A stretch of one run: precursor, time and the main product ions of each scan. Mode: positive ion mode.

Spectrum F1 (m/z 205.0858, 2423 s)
strong (>30%): 147.0475 149.0768 161.2008 163.0770
medium (5-30%): 121.1563 130.9288 148.1056 162.1502 164.0699 188.2131
weak (<5%): 81.0715 117.0719

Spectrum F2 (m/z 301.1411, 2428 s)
strong (>30%): 255.2435
medium (5-30%): 256.0547 283.2731
weak (<5%): 135.1353 161.0418 188.9902 202.2365 203.1411 211.1781 212.2217 215.2145 244.3047 257.0710 269.2819 270.0825 284.3042

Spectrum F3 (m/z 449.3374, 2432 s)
strong (>30%): 431.4112
medium (5-30%): 375.2509 389.3566 391.3470 392.4081 393.3293 403.4577 413.4457 432.3333
weak (<5%): 109.0768 155.1577 165.1284 171.1562 183.2199 293.2991 319.2601 323.3010 331.3119 335.2210 347.3402 349.4214 365.2700 379.3601 388.3853 406.8245 417.4727 419.4259 433.1382

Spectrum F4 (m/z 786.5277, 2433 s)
strong (>30%): 184.0634 601.6819
medium (5-30%): 184.9341 701.5209 727.6157 728.6323 768.5673 769.4940
weak (<5%): 357.1810 397.2842 461.4711 530.5156 645.7170 702.4287 709.7871 742.8152 743.5697 751.6689 781.2032

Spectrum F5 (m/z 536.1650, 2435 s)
strong (>30%): 149.0448 281.0509 299.0616 415.0363
medium (5-30%): 167.0553 221.0839 223.0632 239.0947 341.0174 344.9760 359.0285
weak (<5%): 225.0424 326.9647 355.0704 503.1042

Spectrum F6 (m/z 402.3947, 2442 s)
strong (>30%): 115.0035 384.3162 385.2910
medium (5-30%): 71.1001 85.0698 97.0510 111.0606 113.1455 123.0986 127.1524 141.1093 191.0810 283.2208 314.3608 325.2565 343.2399 347.1344 367.1535
weak (<5%): 95.1332 129.0768 135.0650 137.0243 139.0956 151.1764 317.1832 344.1793 346.3276 393.2376

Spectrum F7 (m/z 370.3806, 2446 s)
strong (>30%): 195.0358
medium (5-30%): 116.9680 268.9485 282.3151 300.3260 340.3580 352.3615
weak (<5%): 95.0857 97.1011 109.1009 118.0494 118.9835 159.0153 310.9951 324.3605 328.0800 329.0068 353.0465

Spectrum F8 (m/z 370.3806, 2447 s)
strong (>30%): 329.0094 352.3597 353.1919
medium (5-30%): 195.1106 212.2419 268.8650 294.9713 310.2646 311.1447 314.3055 325.3125 328.1899 340.3878 342.3763
weak (<5%): 99.0322 139.0717 165.0002 184.2234 237.0939 245.1071 266.2617 285.0329 286.2935 296.3296 312.9709 327.2258 335.3021 362.2443

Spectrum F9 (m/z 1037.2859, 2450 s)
strong (>30%): 874.5832 875.5858
medium (5-30%): 93.0395 115.1017 143.0411 167.1481 279.7559 384.1712 435.8949 527.1594 535.0405 616.3589

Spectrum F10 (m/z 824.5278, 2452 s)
strong (>30%): 739.6583 765.6588 806.6212 824.5171
medium (5-30%): 184.1218 357.1772 462.3683 489.4063 553.4904 559.3669 597.0574 639.5940 641.5785 662.3790 683.5946 684.6804 701.6079 704.9598 723.5894 736.9081 737.5801 740.4725 766.8282 767.5748 776.1799 778.7975 781.7284 807.7928

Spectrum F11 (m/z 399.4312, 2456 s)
strong (>30%): 199.0726
medium (5-30%): 98.9841 101.0600 101.0962 111.0439 123.1169 128.0704 129.0543 143.0102 213.0540 296.2959 299.1620 353.3571 369.3894 381.3177 381.3907
weak (<5%): 95.0861 97.1014 109.1016 114.0913 124.9999 189.1269 197.1065 231.1360 231.1752 254.9491 310.3122 355.0076

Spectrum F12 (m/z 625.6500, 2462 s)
strong (>30%): 312.3510 313.3648 314.3682
weak (<5%): 565.5259 569.5034

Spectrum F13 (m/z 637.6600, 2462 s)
strong (>30%): 525.1792 581.2418
medium (5-30%): 106.8877 163.0744 312.3258 326.3411 393.0874 431.2254 521.6683 529.1516 609.1782
weak (<5%): 211.0121 307.7670

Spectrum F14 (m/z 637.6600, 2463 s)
strong (>30%): 326.4037
medium (5-30%): 312.3503 581.3571
weak (<5%): 582.3801 619.6039 620.5188

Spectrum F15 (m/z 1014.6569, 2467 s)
strong (>30%): 528.5859 852.7778
medium (5-30%): 510.5898 690.6527 996.7651
weak (<5%): 529.3689 760.8707 851.7019 853.5845 929.7466 954.5719 955.7087

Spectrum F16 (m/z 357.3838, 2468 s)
strong (>30%): 312.3698 339.2645
medium (5-30%): 115.0689 245.2182 297.2650 340.2222
weak (<5%): 123.1089 227.2531 231.2205 269.2077 283.2061 298.1542 299.3149 301.3173 313.3589 315.3174 321.1621 329.2960

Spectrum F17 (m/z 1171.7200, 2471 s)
strong (>30%): 292.0219 778.5403 879.7660 939.8689 950.3245 985.6179 1009.6610 1036.7047 1052.5701 1073.6992 1108.6692 1111.9546 1112.5924 1153.9584 1154.8230
medium (5-30%): 734.7555 858.5759 986.2908 1075.5925 1083.9965 1086.8379 1114.6425 1126.0697 1135.5287

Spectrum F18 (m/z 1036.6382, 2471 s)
strong (>30%): 1036.6390
medium (5-30%): 874.5848
weak (<5%): 527.1581 875.5872

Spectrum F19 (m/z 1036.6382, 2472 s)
strong (>30%): 874.7705 875.7533
weak (<5%): 527.2600

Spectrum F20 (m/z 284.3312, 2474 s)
strong (>30%): 266.3199 267.2312
medium (5-30%): 166.1494 199.9275 202.2368 212.1128 224.2650 225.1533 237.8703 242.2745
weak (<5%): 97.1050 187.1103 206.1359 210.2341 226.0887 228.1810

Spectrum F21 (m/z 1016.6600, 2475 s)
strong (>30%): 528.6462 529.5187 530.5255 692.6725 853.8856 854.7397 998.8376
medium (5-30%): 510.6571 511.4578 512.6263 690.5638 691.5928 694.2831 803.8778 825.7799 852.9368 900.6234 914.7676 931.5078 957.5029 958.6428 999.9082 1007.2242
weak (<5%): 606.9114 771.7476 959.8611 970.9060 972.3787

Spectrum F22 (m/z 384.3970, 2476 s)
strong (>30%): 323.3664 366.4136 367.4020
medium (5-30%): 103.0493 175.0983 281.9911 300.3448 337.2552 338.3690 348.3538
weak (<5%): 128.1148 212.2705 267.2430 271.2740 283.0785 308.2567 321.3482 325.3655 326.8044 328.3248 349.2886

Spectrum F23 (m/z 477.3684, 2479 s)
strong (>30%): 459.4219 460.4492
medium (5-30%): 377.4320 417.3111 419.3482 421.3652 441.5024
weak (<5%): 109.1356 137.0855 191.2442 275.3448 291.1549 319.3831 347.3912 355.4305 357.2309 361.4438 392.3546 401.4916 403.3766 405.3806 418.3754 434.2239 435.3791 442.4560 445.5248 449.4934 468.8568

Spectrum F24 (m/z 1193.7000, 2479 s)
strong (>30%): 901.6040 902.6064
medium (5-30%): 900.5991 1149.7073 1193.7015
weak (<5%): 739.5527 740.5521

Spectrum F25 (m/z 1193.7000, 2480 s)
strong (>30%): 901.7346 902.6982
medium (5-30%): 900.7848 1175.7877
weak (<5%): 903.6046

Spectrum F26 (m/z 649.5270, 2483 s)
strong (>30%): 184.0590
medium (5-30%): 631.5815
weak (<5%): 632.5804

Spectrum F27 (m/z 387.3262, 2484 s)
strong (>30%): 201.1165
medium (5-30%): 173.1235 219.1011 331.2179 369.3410
weak (<5%): 329.2696 370.3053

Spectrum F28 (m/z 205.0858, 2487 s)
strong (>30%): 148.9769
medium (5-30%): 104.1165 109.1084 119.1094 121.1078 123.1540 135.1214 143.0870 145.0437 148.0737 163.0508 187.1710 188.0357
weak (<5%): 141.0705 160.9899 162.0492 176.2145 177.1909

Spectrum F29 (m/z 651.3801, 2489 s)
strong (>30%): 483.1933 539.2552
medium (5-30%): 184.0733 511.2243 595.3177
weak (<5%): 389.1515 427.1303 455.1619

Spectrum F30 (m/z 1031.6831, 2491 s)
strong (>30%): 703.3699 859.6161 872.3866 900.9852 901.9100 908.6257 943.9155 946.8359 1013.9178 1023.4412
medium (5-30%): 405.1985 543.9544 551.0039 662.4950 664.6770 684.3684 734.5789 747.5184 789.4004 843.8508 849.4530 879.4766 911.5217 933.6311 941.6951 953.0289 970.2325 979.0594

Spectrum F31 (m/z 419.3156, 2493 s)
strong (>30%): 127.0604 275.0686
medium (5-30%): 71.0940 85.1015 148.9842 293.1453 401.4106
weak (<5%): 273.1680

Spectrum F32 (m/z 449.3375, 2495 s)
strong (>30%): 431.4344
medium (5-30%): 165.0819 183.0990 389.4102 391.3313 393.3720 403.4427 413.4161 432.3073
weak (<5%): 109.1087 123.1652 147.1584 221.1975 223.2659 291.2727 295.2336 305.3538 309.3315 329.3573 333.3780 347.3768 349.2076 365.2090 373.2988 375.4319 405.4081 407.4103 433.2295

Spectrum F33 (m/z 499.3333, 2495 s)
strong (>30%): 443.2706
medium (5-30%): 387.2084 499.3333

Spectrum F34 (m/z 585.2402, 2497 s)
strong (>30%): 568.1267
medium (5-30%): 211.1559 340.0238
weak (<5%): 566.5015 568.8350

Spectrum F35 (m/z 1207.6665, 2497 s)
strong (>30%): 261.0280 396.2417 558.2943 916.5730
medium (5-30%): 170.9964 279.0385 321.0495 336.2197 410.2573 468.2622 498.2726
weak (<5%): 158.9964 408.2423 434.2573 456.2622 464.2672 482.2758 644.3279 662.3416 898.5488 1163.6628 1207.6666

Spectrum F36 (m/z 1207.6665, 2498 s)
strong (>30%): 916.7010
medium (5-30%): 558.3131 898.7078 1189.8740
weak (<5%): 678.4764 778.5962 796.6615 917.5808

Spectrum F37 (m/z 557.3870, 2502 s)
strong (>30%): 501.3954 538.5538 539.4790 540.3015
medium (5-30%): 325.2132 371.3590 372.3510 385.2199 425.3837 437.2832 445.4552 454.6978 458.6777 467.7944 481.0948 482.3046 483.5096 497.1862 499.5408 500.6000 502.0896 510.6000 513.5563 515.3408 521.3182 525.4799 541.3062 549.0346

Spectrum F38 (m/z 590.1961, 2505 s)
strong (>30%): 308.1830 572.5114 573.4499
medium (5-30%): 280.2445 527.6209 529.5230 530.5059 532.5897 533.4667 571.6098
weak (<5%): 253.1603 284.2009 311.3076 396.2422 447.3981 491.1179 504.8090 505.4492 516.0280 531.6223 545.8517 553.6310 554.9345 555.5796 558.5295 574.2943 581.4921 582.1215

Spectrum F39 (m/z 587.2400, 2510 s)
strong (>30%): 570.1368
medium (5-30%): 211.1783 342.0640 568.6216 570.7609
weak (<5%): 212.2252 340.9908 467.2968 529.4464

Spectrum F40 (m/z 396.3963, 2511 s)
strong (>30%): 268.3257 378.3594 379.2975
medium (5-30%): 111.0364 270.2843 282.2911 298.3000 322.3343 336.3186 337.3323 340.3965 350.4251 352.2847 360.3337 361.3339 368.4257
weak (<5%): 123.0552 124.1082 139.1715 140.1516 165.1895 209.2253 226.2219 227.1661 341.3413 353.6675 369.3828 387.6679

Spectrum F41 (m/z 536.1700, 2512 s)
strong (>30%): 149.0449 281.0511 299.0618 415.0365
medium (5-30%): 167.0555 221.0840 223.0635 225.0429 239.0944 264.2686 341.0176 344.9763 359.0289
weak (<5%): 95.0857 109.1012 282.2800 326.9645 355.0692

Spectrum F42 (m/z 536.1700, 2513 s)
strong (>30%): 503.1065 519.0549
medium (5-30%): 281.0118
weak (<5%): 517.4806 519.7260

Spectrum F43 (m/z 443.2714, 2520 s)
strong (>30%): 387.2082
medium (5-30%): 388.1176 425.3134
weak (<5%): 316.2943 331.2317 358.3073 385.2757 426.4064

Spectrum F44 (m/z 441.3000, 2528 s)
strong (>30%): 315.2017 357.2441 381.1971 423.4344 424.4218
medium (5-30%): 129.0794 179.1658 185.0782 221.2046 247.2022 267.3347 269.1691 283.2743 301.2921 311.2020 316.0576 340.3840 341.2643 353.1992 377.3596 383.3857 385.3898 395.3759 399.1106 405.4134 413.2780
weak (<5%): 123.1172 329.3004

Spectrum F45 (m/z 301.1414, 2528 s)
strong (>30%): 301.1411
weak (<5%): 106.8880 115.0530 140.1432 240.2321 245.0768 267.0022 282.3152

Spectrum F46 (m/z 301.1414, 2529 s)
strong (>30%): 273.3038 283.2984
medium (5-30%): 140.1708 146.0240 185.1299 187.0111 191.0485 201.1491 205.1269 215.2590 221.9610 227.0745 230.0181 238.2860 241.1587 243.0852 245.2014 256.2787 258.7095 267.2333 270.2875 292.2672 298.3038
weak (<5%): 135.1353 284.2498

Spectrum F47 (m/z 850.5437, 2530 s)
strong (>30%): 286.9910 763.6005
medium (5-30%): 453.4460 454.4668 513.3710 548.6569 566.4526 568.3016 594.2468 611.1049 665.6986 688.4398 728.7245 729.6080 730.7347 752.6306 762.0510 765.6559 768.6260 787.6736 790.1294 790.8611 791.7577 792.6921 806.5520 807.5315 832.3533 833.6655

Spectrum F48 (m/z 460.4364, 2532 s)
strong (>30%): 131.0611 460.4368
medium (5-30%): 113.0269 139.1653 375.1003 377.3849 400.4109 404.2801 442.3409 443.2767
weak (<5%): 95.0537 99.1318 125.1443 127.1094 141.1545 191.2272 205.1549 233.2305 343.3988 376.2198 399.3384 401.4874 402.3018 403.2045 414.4100 415.3642 425.2870 444.2419

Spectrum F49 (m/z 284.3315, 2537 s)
strong (>30%): 284.3273
medium (5-30%): 266.2516 267.2514
weak (<5%): 95.1161 154.1296 167.1163 169.1673 184.1296 200.1888 202.1474 209.1458 211.2143 212.1907 223.1528 224.2188 225.2581 227.1969 238.2093 239.2736 241.1953 242.2971 248.2485 249.2904 256.1697

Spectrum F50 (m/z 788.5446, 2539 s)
strong (>30%): 433.1882 603.5758
medium (5-30%): 183.9687 435.2178 461.2803 463.2986 770.5419
weak (<5%): 451.2469 703.3318 730.5056 771.5547

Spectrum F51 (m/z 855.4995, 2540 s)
strong (>30%): 283.0109 573.6450 595.5585
medium (5-30%): 613.6472 770.5151
weak (<5%): 265.0669 283.8574 501.2871 575.2891 619.3987 715.6710 781.8342 837.7405

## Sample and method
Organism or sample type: Homo sapiens
Acquired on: LTQ Orbitrap Velos
Preparation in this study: MPLEx chloroform/methanol extraction; lipid (organic) phase analysed by LC-MS/MS on LTQ Orbitrap Velos, positive mode, HSS T3 column.
Study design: Primary human airway epithelial cells were infected with icMERS-CoV or mock-infected and collected over a time course (0 to 48 h) for lipidomics. The design allows comparison of infected versus mock cells at matched time points.
Treatment: mock infection
Method: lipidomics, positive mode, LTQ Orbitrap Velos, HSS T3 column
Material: primary human airway epithelial cells
Time: 36 h
Extract: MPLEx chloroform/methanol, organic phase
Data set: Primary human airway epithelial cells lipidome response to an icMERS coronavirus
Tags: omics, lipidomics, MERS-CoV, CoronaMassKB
